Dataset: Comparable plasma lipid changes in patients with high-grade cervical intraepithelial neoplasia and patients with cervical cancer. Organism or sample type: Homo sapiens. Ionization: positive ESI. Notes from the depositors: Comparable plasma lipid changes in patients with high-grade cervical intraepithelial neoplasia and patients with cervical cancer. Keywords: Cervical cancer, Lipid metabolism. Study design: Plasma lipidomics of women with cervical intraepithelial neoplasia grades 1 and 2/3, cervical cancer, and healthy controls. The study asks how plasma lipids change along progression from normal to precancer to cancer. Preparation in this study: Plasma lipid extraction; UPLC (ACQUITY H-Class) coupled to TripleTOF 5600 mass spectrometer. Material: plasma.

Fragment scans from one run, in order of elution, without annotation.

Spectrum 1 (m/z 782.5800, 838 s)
mz,intensity
59.064,40
337.273,80
764.592,80
782.574,756
782.582,999
782.590,872

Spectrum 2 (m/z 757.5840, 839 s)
mz,intensity
337.271,87
616.575,135
755.253,87
757.577,584
757.588,999

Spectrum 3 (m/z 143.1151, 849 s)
mz,intensity
83.001,201
84.000,98
84.079,152
84.082,250
84.086,201
84.088,152
101.009,98
101.102,152
101.109,152
101.112,201
101.949,98
102.093,98
143.114,999

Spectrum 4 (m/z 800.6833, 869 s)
mz,intensity
782.642,91
782.658,232
782.670,604
782.682,232
782.694,322
782.706,141
800.686,999
800.694,945

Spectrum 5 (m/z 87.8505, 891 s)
mz,intensity
88.077,6
88.113,999

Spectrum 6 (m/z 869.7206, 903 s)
mz,intensity
59.059,65
869.709,584
869.721,999
869.734,688

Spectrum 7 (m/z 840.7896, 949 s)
mz,intensity
567.522,120
840.782,999
840.794,801

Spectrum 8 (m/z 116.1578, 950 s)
mz,intensity
72.082,56
74.098,999

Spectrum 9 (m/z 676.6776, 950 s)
mz,intensity
369.336,143
369.349,472
369.357,569
370.349,518
370.355,569
370.360,328
370.365,518
676.672,999
676.687,860

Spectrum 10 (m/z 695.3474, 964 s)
mz,intensity
59.061,48
695.351,999

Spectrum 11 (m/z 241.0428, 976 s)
mz,intensity
139.991,217
163.998,174
180.974,174
181.021,782
181.027,565
181.031,434
182.985,132
241.046,999

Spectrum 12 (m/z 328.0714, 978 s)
mz,intensity
250.998,141
252.002,211
311.254,211
328.071,999

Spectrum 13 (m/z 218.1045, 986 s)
mz,intensity
98.976,277
98.980,223
158.013,945
158.016,999
159.012,109
159.953,109
218.108,386

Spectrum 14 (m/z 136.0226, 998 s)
mz,intensity
73.066,47
74.072,47
76.961,47
78.050,47
89.110,47
90.061,47
94.063,47
97.993,47
100.961,47
119.087,47
136.019,761
136.023,999
136.026,383

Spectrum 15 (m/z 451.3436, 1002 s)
mz,intensity
59.061,238
60.062,93
60.075,47
60.975,47
88.108,47
102.128,47
146.144,47
366.252,47
451.339,999
451.348,621

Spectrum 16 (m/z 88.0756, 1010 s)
mz,intensity
88.078,6
88.110,189
88.111,479
88.113,911
88.114,999
88.115,494
88.117,168

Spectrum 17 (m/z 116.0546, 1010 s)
mz,intensity
72.083,63
74.099,999

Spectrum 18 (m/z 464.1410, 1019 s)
mz,intensity
447.099,319
447.105,577
447.111,844
447.117,999
447.123,844

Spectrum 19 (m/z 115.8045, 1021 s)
mz,intensity
72.082,57
74.100,999

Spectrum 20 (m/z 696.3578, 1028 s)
mz,intensity
59.066,98
636.163,98
652.282,147
696.355,852
696.363,999

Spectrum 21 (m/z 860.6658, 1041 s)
mz,intensity
756.904,147
843.637,98
860.667,999

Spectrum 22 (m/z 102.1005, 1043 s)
mz,intensity
58.069,135
60.047,999
60.083,444
74.096,274
74.098,312

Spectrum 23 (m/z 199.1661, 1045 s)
mz,intensity
69.072,282
98.974,337
111.117,337
157.975,608
158.007,500
158.013,999
199.162,662
199.166,717

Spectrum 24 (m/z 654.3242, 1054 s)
mz,intensity
637.251,132
637.286,349
637.293,386
637.301,481
637.308,349
637.322,349
654.319,415
654.330,999

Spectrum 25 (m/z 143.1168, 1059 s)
mz,intensity
55.060,31
84.079,96
84.083,128
101.103,62
101.110,190
101.113,96
143.116,999

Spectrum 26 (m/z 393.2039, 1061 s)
mz,intensity
59.065,487
149.022,999
150.028,755
168.036,487
263.153,487

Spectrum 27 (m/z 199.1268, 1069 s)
mz,intensity
111.112,265
111.116,563
111.119,393
157.968,222
157.973,478
158.011,914
158.016,658
199.128,999

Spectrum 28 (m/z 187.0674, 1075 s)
mz,intensity
88.020,445
104.990,554
105.027,999
105.030,554
145.097,662
169.965,554
187.065,445

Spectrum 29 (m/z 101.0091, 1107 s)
mz,intensity
59.041,196
59.062,999
59.066,803
59.071,607
60.044,196
60.048,196
60.069,196
62.965,196
73.029,196
82.996,196
83.000,392
83.020,196
83.083,196

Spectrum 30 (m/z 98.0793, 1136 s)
mz,intensity
54.992,121
56.963,121
56.970,242
57.045,121
57.055,121
81.044,182
81.960,182
98.076,757
98.079,757
98.082,999

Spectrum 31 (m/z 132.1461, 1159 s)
mz,intensity
58.064,109
62.930,109
72.080,109
86.091,445
86.095,999
86.101,554
86.103,445
90.085,109
97.075,109
100.110,109
100.118,109
103.959,217
114.120,109
115.088,217
115.095,217
115.138,217
